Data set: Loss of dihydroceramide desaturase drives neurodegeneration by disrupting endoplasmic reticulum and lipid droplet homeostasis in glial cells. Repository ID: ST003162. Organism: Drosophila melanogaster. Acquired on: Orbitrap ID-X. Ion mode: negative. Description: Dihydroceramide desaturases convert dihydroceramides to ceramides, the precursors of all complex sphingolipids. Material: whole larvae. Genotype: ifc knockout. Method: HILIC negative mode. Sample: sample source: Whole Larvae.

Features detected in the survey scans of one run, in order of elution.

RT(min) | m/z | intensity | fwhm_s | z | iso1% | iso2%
5.48 | 547.171 | 4.4e4 | 6 | 1 | 22 | -
5.48 | 167.021 | 1.7e4 | 4 | - | - | -
5.48 | 546.174 | 1.3e4 | 6 | - | - | -
5.49 | 242.052 | 3.3e4 | 17 | - | - | -
5.49 | 157.037 | 1.3e4 | 5 | - | - | -
5.51 | 145.051 | 6.6e4 | 11 | - | - | -
5.51 | 121.041 | 2.6e4 | 3 | - | - | -
5.51 | 173.093 | 2.4e4 | 7 | - | - | -
5.52 | 207.051 | 9.4e4 | 8 | 1 | 8 | -
5.52 | 471.071 | 4.6e4 | 6 | 1 | 13 | -
5.52 | 240.052 | 4.0e4 | 10 | 1 | 15 | -
5.52 | 299.118 | 3.4e4 | 9 | - | - | -
5.52 | 125.900 | 2.6e4 | 26 | - | - | -
5.52 | 130.041 | 1.6e4 | 6 | - | - | -
5.52 | 253.218 | 1.5e4 | 15 | - | - | -
5.52 | 123.020 | 1.3e4 | 27 | - | - | -
5.52 | 88.040 | 1.5e5 | 27 | - | - | -
5.52 | 116.072 | 9.5e4 | 8 | - | - | -
5.52 | 175.025 | 6.1e4 | 5 | - | - | -
5.52 | 141.021 | 5.2e4 | 4 | - | - | -
5.52 | 134.047 | 2.5e4 | 49 | - | - | -
5.52 | 162.049 | 1.8e4 | 17 | - | - | -
5.53 | 91.022 | 1.1e5 | 9 | - | - | -
5.53 | 110.940 | 2.6e4 | 60 | - | - | -
5.53 | 159.031 | 1.8e4 | 7 | - | - | -
5.54 | 307.115 | 2.6e4 | 7 | - | - | -
5.54 | 306.100 | 2.5e4 | 8 | - | - | -
5.55 | 91.030 | 5.8e4 | 4 | - | - | -
5.55 | 76.970 | 7.2e4 | 6 | - | - | -
5.56 | 99.020 | 7.3e4 | 10 | - | - | -
5.56 | 103.040 | 3.2e4 | 6 | - | - | -
5.56 | 157.052 | 2.2e4 | 21 | - | - | -
5.56 | 233.022 | 1.9e4 | 9 | - | - | -
5.56 | 130.041 | 1.5e4 | 4 | - | - | -
5.56 | 201.125 | 1.5e4 | 9 | - | - | -
5.56 | 596.120 | 1.5e4 | 6 | - | - | -
5.56 | 438.143 | 1.2e4 | 6 | - | - | -
5.57 | 128.035 | 2.0e5 | 4 | - | - | -
5.57 | 249.055 | 1.6e5 | 8 | - | - | -
5.57 | 347.052 | 7.2e4 | 8 | - | - | -
5.57 | 250.093 | 7.1e4 | 9 | 1 | 15 | -
5.57 | 160.061 | 2.9e4 | 11 | - | - | -
5.57 | 202.086 | 1.9e4 | 8 | - | - | -
5.57 | 534.106 | 1.5e4 | 8 | - | - | -
5.57 | 202.087 | 1.4e4 | 6 | - | - | -
5.58 | 114.936 | 3.8e4 | 4 | - | - | -
5.58 | 135.045 | 2.7e4 | 48 | - | - | -
5.59 | 83.025 | 5.9e4 | 8 | - | - | -
5.59 | 128.035 | 2.0e5 | 2 | - | - | -
5.59 | 98.025 | 3.7e4 | 3 | - | - | -
5.59 | 424.033 | 2.7e4 | 4 | - | - | -
5.59 | 202.068 | 1.5e4 | 4 | - | - | -
5.60 | 693.121 | 1.2e5 | 7 | 1 | 24 | 5
5.60 | 91.030 | 6.4e4 | 4 | - | - | -
5.60 | 92.025 | 2.9e4 | 38 | - | - | -
5.60 | 75.009 | 1.2e4 | 16 | - | - | -
5.60 | 181.060 | 1.2e4 | 14 | - | - | -
5.61 | 91.022 | 1.1e5 | 3 | - | - | -
5.61 | 76.970 | 8.5e4 | 9 | - | - | -
5.61 | 121.041 | 2.8e4 | 8 | - | - | -
5.61 | 159.031 | 1.5e4 | 3 | - | - | -
5.62 | 173.489 | 2.5e4 | 6 | - | - | -
5.62 | 112.986 | 2.4e4 | 56 | - | - | -
5.62 | 597.158 | 2.3e4 | 8 | - | - | -
5.62 | 194.082 | 1.3e4 | 3 | - | - | -
5.62 | 112.052 | 7.0e4 | 8 | - | - | -
5.62 | 135.945 | 5.8e4 | 8 | - | - | -
5.62 | 141.021 | 5.7e4 | 6 | - | - | -
5.62 | 149.045 | 4.7e4 | 4 | - | - | -
5.62 | 103.040 | 3.3e4 | 4 | - | - | -
5.62 | 346.068 | 3.0e4 | 6 | - | - | -
5.62 | 96.960 | 1.5e4 | 11 | - | - | -
5.62 | 118.054 | 1.5e4 | 5 | - | - | -
5.62 | 250.059 | 1.4e4 | 9 | - | - | -
5.62 | 368.037 | 1.2e4 | 10 | - | - | -
5.63 | 286.105 | 4.5e4 | 12 | 1 | 14 | -
5.63 | 95.980 | 4.1e4 | 60 | - | - | -
5.63 | 90.010 | 3.9e4 | 19 | - | - | -
5.63 | 98.025 | 3.4e4 | 6 | - | - | -
5.63 | 134.047 | 3.3e4 | 5 | - | - | -
5.63 | 171.078 | 2.6e4 | 10 | - | - | -
5.63 | 225.186 | 2.4e4 | 54 | - | - | -
5.64 | 130.087 | 1.5e5 | 11 | - | - | -
5.64 | 359.119 | 3.5e4 | 9 | - | - | -
5.64 | 424.033 | 3.2e4 | 6 | - | - | -
5.64 | 96.977 | 2.8e4 | 19 | - | - | -
5.64 | 114.028 | 2.5e4 | 3 | - | - | -
5.64 | 688.174 | 2.4e4 | 6 | 1 | 29 | -
5.64 | 341.108 | 2.0e4 | 7 | 1 | 21 | -
5.64 | 125.899 | 1.7e4 | 25 | - | - | -
5.64 | 471.072 | 1.4e4 | 5 | - | - | -
5.65 | 222.062 | 5.5e4 | 17 | 1 | 10 | -
5.65 | 97.041 | 6.1e4 | 25 | - | - | -
5.65 | 346.045 | 2.8e4 | 2 | - | - | -
5.66 | 188.056 | 1.4e5 | 7 | 1 | 7 | -
5.66 | 693.122 | 5.3e4 | 2 | - | - | -
5.66 | 527.125 | 3.9e4 | 2 | - | - | -
5.66 | 121.041 | 2.6e4 | 4 | - | - | -
5.66 | 309.109 | 2.0e4 | 7 | 1 | 27 | -
5.66 | 257.078 | 1.7e4 | 7 | - | - | -
5.66 | 688.174 | 1.5e4 | 3 | 1 | 44 | -
5.66 | 144.067 | 1.5e4 | 10 | - | - | -
5.66 | 155.002 | 1.4e4 | 52 | - | - | -
5.67 | 118.023 | 2.7e4 | 2 | - | - | -
5.67 | 171.006 | 1.4e4 | 6 | - | - | -
5.67 | 130.041 | 1.3e4 | 3 | - | - | -
5.69 | 125.024 | 5.3e4 | 3 | - | - | -
5.69 | 141.021 | 4.7e4 | 3 | - | - | -
5.69 | 157.052 | 1.6e4 | 6 | - | - | -
5.69 | 107.035 | 1.6e4 | 10 | - | - | -
5.69 | 119.035 | 2.0e5 | 6 | - | - | -
5.69 | 102.028 | 2.8e4 | 12 | - | - | -
5.69 | 203.067 | 2.4e4 | 9 | - | - | -
5.69 | 72.017 | 1.6e4 | 26 | - | - | -
5.70 | 131.035 | 1.9e5 | 2 | 1 | 6 | -
5.70 | 293.099 | 7.8e4 | 9 | 1 | 11 | -
5.70 | 99.020 | 6.1e4 | 5 | - | - | -
5.70 | 83.025 | 4.5e4 | 16 | - | - | -
5.71 | 88.041 | 8.2e4 | 4 | - | - | -
5.71 | 85.030 | 5.6e4 | 18 | - | - | -
5.71 | 488.162 | 1.5e4 | 4 | - | - | -
5.72 | 131.035 | 1.8e5 | 5 | 1 | 6 | -
5.72 | 87.009 | 1.3e5 | 3 | 1 | 4 | -
5.73 | 76.970 | 6.6e4 | 21 | - | - | -
5.73 | 526.122 | 3.4e4 | 2 | - | - | -
5.73 | 99.045 | 1.3e4 | 8 | - | - | -
5.73 | 488.164 | 1.3e4 | 6 | - | - | -
5.73 | 88.040 | 9.2e4 | 3 | - | - | -
5.73 | 125.024 | 6.0e4 | 7 | - | - | -
5.73 | 167.021 | 2.5e4 | 3 | - | - | -
5.73 | 121.041 | 2.0e4 | 2 | - | - | -
5.73 | 97.030 | 1.6e4 | 14 | - | - | -
5.73 | 115.040 | 1.4e4 | 10 | - | - | -
5.74 | 91.030 | 3.4e4 | 2 | - | - | -
5.74 | 83.014 | 2.0e4 | 15 | - | - | -
5.75 | 131.046 | 3.4e4 | 8 | - | - | -
5.76 | 168.028 | 5.7e4 | 13 | 1 | 9 | -
5.76 | 306.065 | 1.3e4 | 3 | - | - | -
5.80 | 306.066 | 2.0e4 | 4 | - | - | -
5.80 | 153.036 | 1.9e4 | 3 | - | - | -
5.80 | 187.025 | 1.5e4 | 10 | - | - | -
5.80 | 148.050 | 1.2e5 | 10 | - | - | -
5.80 | 613.161 | 7.0e4 | 2 | - | - | -
5.80 | 315.081 | 6.3e4 | 9 | 1 | 16 | -
5.80 | 653.142 | 2.2e4 | 8 | 1 | 27 | -
5.80 | 307.074 | 2.0e4 | 6 | - | - | -
5.80 | 288.066 | 1.7e4 | 9 | - | - | -
5.80 | 146.055 | 1.4e4 | 8 | - | - | -
5.81 | 328.058 | 3.5e4 | 5 | 1 | 14 | -
5.82 | 99.009 | 1.1e5 | 8 | - | - | -
5.82 | 91.030 | 4.5e4 | 3 | - | - | -
5.82 | 74.025 | 3.7e4 | 17 | - | - | -
5.82 | 98.025 | 2.9e4 | 12 | - | - | -
5.83 | 613.162 | 9.5e4 | 3 | 1 | 18 | -
5.83 | 147.043 | 4.6e4 | 11 | - | - | -
5.83 | 173.488 | 2.8e4 | 10 | - | - | -
5.83 | 635.145 | 1.5e4 | 5 | - | - | -
5.83 | 75.009 | 1.3e4 | 17 | - | - | -
5.84 | 93.046 | 3.1e4 | 1 | - | - | -
5.84 | 189.088 | 3.0e4 | 9 | - | - | -
5.84 | 129.019 | 1.5e4 | 11 | - | - | -
5.84 | 231.062 | 1.4e4 | 7 | - | - | -
5.85 | 91.030 | 4.6e4 | 6 | - | - | -
5.85 | 272.089 | 4.3e4 | 7 | - | - | -
5.85 | 288.067 | 1.5e4 | 4 | - | - | -
5.86 | 664.120 | 6.2e4 | 8 | 1 | 28 | 8
5.86 | 328.059 | 3.0e4 | 9 | - | - | -
5.86 | 261.073 | 1.4e4 | 6 | - | - | -
5.86 | 93.046 | 1.5e5 | 2 | - | - | -
5.86 | 153.036 | 2.1e4 | 5 | - | - | -
5.87 | 613.162 | 6.7e4 | 2 | - | - | -
5.87 | 283.104 | 2.7e4 | 9 | - | - | -
5.87 | 331.555 | 1.5e4 | 4 | - | - | -
5.89 | 110.072 | 1.2e5 | 2 | - | - | -
5.89 | 146.049 | 6.1e4 | 3 | - | - | -
5.89 | 521.119 | 1.9e4 | 2 | - | - | -
5.89 | 359.036 | 1.3e4 | 6 | - | - | -
5.89 | 118.051 | 8.9e4 | 7 | - | - | -
5.91 | 101.024 | 6.9e4 | 2 | - | - | -
5.92 | 89.044 | 1.3e5 | 7 | 1 | 14 | -
5.92 | 358.032 | 1.1e5 | 6 | - | - | -
5.92 | 117.022 | 3.0e4 | 5 | - | - | -
5.92 | 155.059 | 7.9e4 | 4 | - | - | -
5.92 | 367.053 | 2.2e4 | 3 | - | - | -
5.92 | 362.994 | 2.0e4 | 7 | - | - | -
5.92 | 518.066 | 1.5e4 | 6 | - | - | -
5.93 | 89.024 | 1.3e5 | 5 | - | - | -
5.93 | 101.024 | 6.3e4 | 2 | - | - | -
5.93 | 99.020 | 6.1e4 | 4 | - | - | -
5.93 | 94.049 | 2.1e4 | 8 | - | - | -
5.94 | 91.030 | 5.1e4 | 7 | - | - | -
5.94 | 173.489 | 2.4e4 | 12 | - | - | -
5.94 | 81.046 | 1.5e4 | 9 | - | - | -
5.95 | 155.059 | 1.0e5 | 2 | 1 | 9 | -
5.95 | 179.056 | 1.9e4 | 8 | - | - | -
5.95 | 403.149 | 1.4e4 | 4 | - | - | -
5.95 | 521.121 | 7.5e4 | 6 | 1 | 17 | 4
5.95 | 136.052 | 6.4e4 | 9 | - | - | -
5.95 | 101.025 | 5.7e4 | 2 | - | - | -
5.95 | 130.051 | 5.3e4 | 17 | - | - | -
5.95 | 118.041 | 5.1e4 | 11 | - | - | -
5.95 | 112.040 | 2.8e4 | 11 | - | - | -
5.95 | 402.005 | 1.6e4 | 7 | - | - | -
5.96 | 137.036 | 9.5e4 | 11 | 1 | 9 | -
5.96 | 141.021 | 4.1e4 | 6 | - | - | -
5.96 | 411.165 | 3.5e4 | 4 | - | - | -
5.96 | 108.057 | 2.6e4 | 10 | - | - | -
5.96 | 323.097 | 2.5e4 | 5 | - | - | -
5.96 | 343.124 | 1.3e4 | 5 | - | - | -
5.97 | 89.044 | 9.1e4 | 2 | - | - | -
5.98 | 73.030 | 8.0e4 | 2 | - | - | -
5.98 | 156.066 | 3.3e4 | 11 | - | - | -
5.98 | 365.051 | 2.1e4 | 7 | - | - | -
5.98 | 331.114 | 2.0e4 | 9 | - | - | -
5.98 | 309.132 | 1.6e4 | 6 | - | - | -
5.99 | 91.022 | 9.1e4 | 17 | - | - | -
5.99 | 155.059 | 7.6e4 | 7 | - | - | -
5.99 | 99.020 | 5.5e4 | 2 | - | - | -
5.99 | 176.044 | 4.8e4 | 10 | - | - | -
5.99 | 256.096 | 1.6e4 | 8 | - | - | -
5.99 | 118.051 | 7.1e4 | 3 | - | - | -
5.99 | 90.010 | 3.2e4 | 19 | - | - | -
6.01 | 91.022 | 8.6e4 | 3 | - | - | -
6.01 | 99.020 | 5.6e4 | 10 | - | - | -
6.01 | 411.166 | 1.7e4 | 3 | 1 | 31 | -
6.01 | 346.056 | 1.6e4 | 7 | - | - | -
6.01 | 130.041 | 1.3e4 | 22 | - | - | -
6.02 | 365.052 | 1.4e4 | 4 | - | - | -
6.03 | 215.033 | 1.0e5 | 2 | - | - | -
6.03 | 113.024 | 6.0e4 | 6 | - | - | -
6.03 | 116.072 | 5.2e4 | 3 | - | - | -
6.03 | 175.025 | 4.0e4 | 2 | - | - | -
6.03 | 145.062 | 3.7e4 | 1 | - | - | -
6.03 | 113.036 | 3.2e4 | 9 | - | - | -
6.03 | 124.007 | 2.1e4 | 2 | - | - | -
6.03 | 130.087 | 9.6e4 | 5 | - | - | -
6.03 | 83.025 | 4.2e4 | 8 | - | - | -
6.04 | 91.022 | 8.7e4 | 4 | - | - | -
6.04 | 99.020 | 5.9e4 | 3 | - | - | -
6.05 | 118.051 | 7.7e4 | 7 | - | - | -
6.05 | 247.094 | 2.6e4 | 7 | 1 | 11 | -
6.05 | 173.009 | 1.3e4 | 9 | - | - | -
6.06 | 102.056 | 6.4e4 | 6 | - | - | -
6.06 | 97.041 | 4.2e4 | 3 | - | - | -
6.06 | 95.980 | 2.5e4 | 30 | - | - | -
6.08 | 78.959 | 2.1e4 | 2 | - | - | -
6.10 | 141.021 | 4.4e4 | 13 | - | - | -
6.10 | 189.052 | 1.5e4 | 9 | - | - | -
6.10 | 817.175 | 1.5e4 | 6 | 1 | 42 | -
6.11 | 78.959 | 7.7e4 | 2 | - | - | -
6.12 | 114.056 | 1.6e5 | 2 | - | - | -
6.12 | 130.087 | 9.0e4 | 10 | - | - | -
6.12 | 196.062 | 5.8e4 | 10 | - | - | -
6.12 | 313.112 | 1.7e4 | 5 | - | - | -
6.12 | 299.098 | 1.3e4 | 4 | - | - | -
6.12 | 132.043 | 1.3e4 | 8 | - | - | -
6.14 | 93.010 | 1.9e5 | 3 | - | - | -
6.14 | 114.020 | 6.2e4 | 11 | - | - | -
6.14 | 146.059 | 5.6e4 | 3 | - | - | -
6.14 | 160.061 | 1.6e4 | 10 | - | - | -
6.16 | 97.041 | 3.3e4 | 5 | - | - | -
6.16 | 84.046 | 1.2e4 | 9 | - | - | -
6.16 | 662.104 | 1.7e5 | 9 | 1 | 25 | -
6.16 | 808.174 | 1.2e5 | 6 | 1 | 29 | 7
6.16 | 83.025 | 4.5e4 | 6 | - | - | -
6.16 | 116.072 | 4.5e4 | 4 | - | - | -
6.16 | 540.056 | 3.5e4 | 7 | 1 | 21 | -
6.16 | 339.057 | 3.2e4 | 7 | - | - | -
6.16 | 95.025 | 2.4e4 | 10 | - | - | -
6.16 | 173.093 | 2.1e4 | 9 | - | - | -
6.16 | 313.113 | 2.0e4 | 10 | - | - | -
6.16 | 794.158 | 1.4e4 | 6 | - | - | -
6.16 | 478.090 | 1.2e4 | 6 | - | - | -
6.17 | 834.119 | 7.3e4 | 7 | 1 | 34 | -
6.17 | 99.020 | 5.5e4 | 3 | - | - | -
6.17 | 101.072 | 3.4e4 | 9 | - | - | -
6.17 | 559.142 | 2.1e4 | 6 | - | - | -
6.18 | 171.002 | 6.1e4 | 6 | - | - | -
6.18 | 121.041 | 3.2e4 | 25 | - | - | -
6.19 | 103.040 | 4.9e4 | 3 | - | - | -
6.20 | 113.036 | 1.8e5 | 4 | - | - | -
6.20 | 145.065 | 7.7e4 | 5 | 1 | 16 | 8
6.20 | 146.059 | 7.0e4 | 7 | 1 | 8 | -
6.20 | 152.996 | 5.1e4 | 7 | - | - | -
6.20 | 559.144 | 2.4e4 | 3 | 1 | 19 | -
6.20 | 365.002 | 2.1e4 | 5 | - | - | -
6.20 | 131.083 | 1.4e4 | 7 | - | - | -
6.21 | 387.128 | 4.4e4 | 7 | 1 | 18 | -
6.21 | 167.044 | 3.7e4 | 12 | - | - | -
6.21 | 119.025 | 3.4e4 | 35 | - | - | -
6.21 | 663.108 | 2.4e4 | 5 | - | - | -
6.21 | 357.104 | 1.9e4 | 6 | - | - | -
6.21 | 243.028 | 1.8e4 | 9 | - | - | -
6.21 | 731.160 | 1.5e4 | 2 | - | - | -
6.21 | 130.041 | 1.5e4 | 9 | - | - | -
6.22 | 103.040 | 1.0e5 | 2 | - | - | -
6.22 | 473.164 | 4.1e4 | 5 | 1 | 20 | -
6.22 | 515.035 | 3.9e4 | 3 | 1 | 14 | -
6.22 | 145.067 | 2.6e4 | 8 | - | - | -
6.22 | 109.041 | 2.4e4 | 13 | - | - | -
6.22 | 540.056 | 2.0e4 | 5 | - | - | -
6.22 | 96.977 | 1.7e4 | 7 | - | - | -
6.22 | 116.072 | 5.4e4 | 24 | - | - | -
6.22 | 83.025 | 4.5e4 | 9 | - | - | -
6.22 | 92.025 | 2.5e4 | 25 | - | - | -
6.22 | 202.085 | 1.6e4 | 2 | - | - | -
6.22 | 145.068 | 1.5e4 | 7 | - | - | -
6.22 | 229.083 | 1.4e4 | 8 | - | - | -
6.22 | 187.109 | 1.3e4 | 6 | - | - | -
6.23 | 319.043 | 1.4e5 | 5 | 1 | 10 | -
6.23 | 202.079 | 1.2e5 | 4 | - | - | -
6.23 | 130.087 | 9.7e4 | 12 | - | - | -
6.23 | 317.075 | 7.3e4 | 6 | 1 | 8 | -
6.23 | 141.021 | 5.4e4 | 3 | - | - | -
6.23 | 685.138 | 5.3e4 | 4 | 1 | 33 | -
6.23 | 515.036 | 4.0e4 | 4 | 1 | 14 | -
6.23 | 326.076 | 1.5e4 | 8 | - | - | -
6.24 | 91.022 | 1.1e5 | 14 | - | - | -
6.24 | 89.024 | 1.0e5 | 7 | - | - | -
6.24 | 112.052 | 6.3e4 | 29 | 1 | 7 | -
6.24 | 146.018 | 5.6e4 | 11 | - | - | -
6.24 | 201.017 | 4.1e4 | 7 | - | - | -
6.24 | 173.488 | 3.6e4 | 7 | - | - | -
6.24 | 855.243 | 3.3e4 | 4 | 1 | 25 | -
6.24 | 401.130 | 2.3e4 | 5 | - | - | -
6.24 | 496.179 | 2.1e4 | 5 | - | - | -
6.25 | 91.030 | 5.0e4 | 10 | - | - | -
6.25 | 171.011 | 3.4e4 | 3 | - | - | -
6.25 | 473.161 | 2.9e4 | 5 | - | - | -
6.25 | 526.087 | 2.8e4 | 3 | 1 | 21 | -
6.25 | 868.205 | 1.8e4 | 4 | - | - | -
6.25 | 102.028 | 1.7e4 | 9 | - | - | -
6.25 | 131.024 | 1.6e4 | 8 | - | - | -
6.25 | 317.028 | 1.5e4 | 5 | - | - | -
6.25 | 103.040 | 1.5e5 | 3 | - | - | -
6.25 | 685.140 | 3.1e4 | 2 | - | - | -
6.25 | 670.244 | 2.2e4 | 3 | - | - | -
6.25 | 495.043 | 1.4e4 | 6 | - | - | -
6.25 | 217.083 | 1.4e4 | 6 | - | - | -
6.26 | 85.030 | 8.3e4 | 8 | - | - | -
6.26 | 489.147 | 8.1e4 | 5 | 1 | 22 | -
6.26 | 113.036 | 7.3e4 | 5 | - | - | -
6.26 | 354.072 | 6.6e4 | 8 | - | - | -
6.26 | 141.021 | 4.7e4 | 7 | - | - | -
6.26 | 302.057 | 4.3e4 | 12 | - | - | -
6.26 | 384.114 | 3.0e4 | 5 | - | - | -
6.26 | 683.227 | 2.8e4 | 4 | 1 | 28 | -
6.26 | 487.131 | 1.7e4 | 4 | - | - | -
6.27 | 130.041 | 1.6e4 | 7 | - | - | -
6.28 | 112.052 | 5.2e4 | 5 | - | - | -
6.28 | 696.191 | 4.0e4 | 6 | 1 | 34 | -
6.28 | 526.089 | 3.1e4 | 4 | 1 | 19 | -
6.28 | 502.110 | 2.7e4 | 4 | - | - | -
6.28 | 672.210 | 2.0e4 | 5 | - | - | -
6.28 | 148.040 | 1.8e4 | 5 | - | - | -
6.28 | 169.012 | 1.4e4 | 9 | - | - | -
6.30 | 103.040 | 1.5e5 | 8 | 1 | 5 | -
6.30 | 670.247 | 2.4e4 | 3 | - | - | -
6.30 | 173.489 | 2.4e4 | 10 | - | - | -
6.30 | 683.228 | 2.3e4 | 4 | - | - | -
6.31 | 227.115 | 6.5e4 | 9 | 1 | 11 | -
6.31 | 328.128 | 5.9e4 | 9 | - | - | -
6.31 | 489.148 | 5.2e4 | 5 | 1 | 22 | -
6.31 | 502.112 | 2.5e4 | 4 | - | - | -
6.31 | 85.030 | 8.3e4 | 4 | - | - | -
6.31 | 672.215 | 2.9e4 | 6 | 1 | 31 | -
6.32 | 513.125 | 6.9e4 | 2 | - | - | -
6.32 | 283.105 | 1.5e4 | 7 | - | - | -
6.33 | 168.043 | 1.1e5 | 8 | 1 | 6 | -
6.33 | 323.028 | 7.1e4 | 11 | - | - | -
6.33 | 242.080 | 2.7e4 | 7 | - | - | -
6.33 | 707.244 | 2.1e4 | 5 | - | - | -
6.33 | 670.247 | 1.5e4 | 4 | - | - | -
6.33 | 401.131 | 1.3e4 | 6 | - | - | -
6.34 | 91.022 | 9.3e4 | 2 | - | - | -
6.34 | 524.177 | 2.1e4 | 7 | 1 | 20 | -
6.35 | 128.035 | 1.9e5 | 3 | - | - | -
6.35 | 117.019 | 1.1e5 | 3 | - | - | -
6.35 | 122.985 | 5.0e4 | 8 | - | - | -
6.35 | 95.962 | 4.0e4 | 5 | - | - | -
6.35 | 152.012 | 1.7e4 | 9 | - | - | -
6.35 | 98.974 | 1.4e4 | 7 | - | - | -
6.35 | 280.036 | 1.2e5 | 6 | 1 | 4 | -
6.35 | 300.049 | 6.6e4 | 8 | 1 | 10 | -
6.35 | 225.065 | 3.7e4 | 7 | - | - | -
6.35 | 306.076 | 2.9e4 | 15 | - | - | -
6.35 | 168.991 | 2.2e4 | 8 | - | - | -
6.35 | 548.194 | 1.6e4 | 5 | 1 | 16 | -
6.37 | 131.046 | 1.5e5 | 6 | - | - | -
6.37 | 91.030 | 4.3e4 | 7 | - | - | -
6.37 | 287.101 | 2.8e4 | 5 | - | - | -
6.38 | 128.035 | 1.8e5 | 2 | - | - | -
6.39 | 91.022 | 1.0e5 | 8 | - | - | -
6.39 | 99.020 | 6.2e4 | 3 | - | - | -
6.39 | 141.021 | 4.9e4 | 3 | - | - | -
6.39 | 159.031 | 2.3e4 | 11 | - | - | -
6.39 | 321.130 | 1.5e4 | 6 | - | - | -
6.42 | 97.041 | 4.4e4 | 18 | - | - | -
6.43 | 112.052 | 5.7e4 | 18 | - | - | -
6.43 | 141.021 | 4.3e4 | 9 | - | - | -
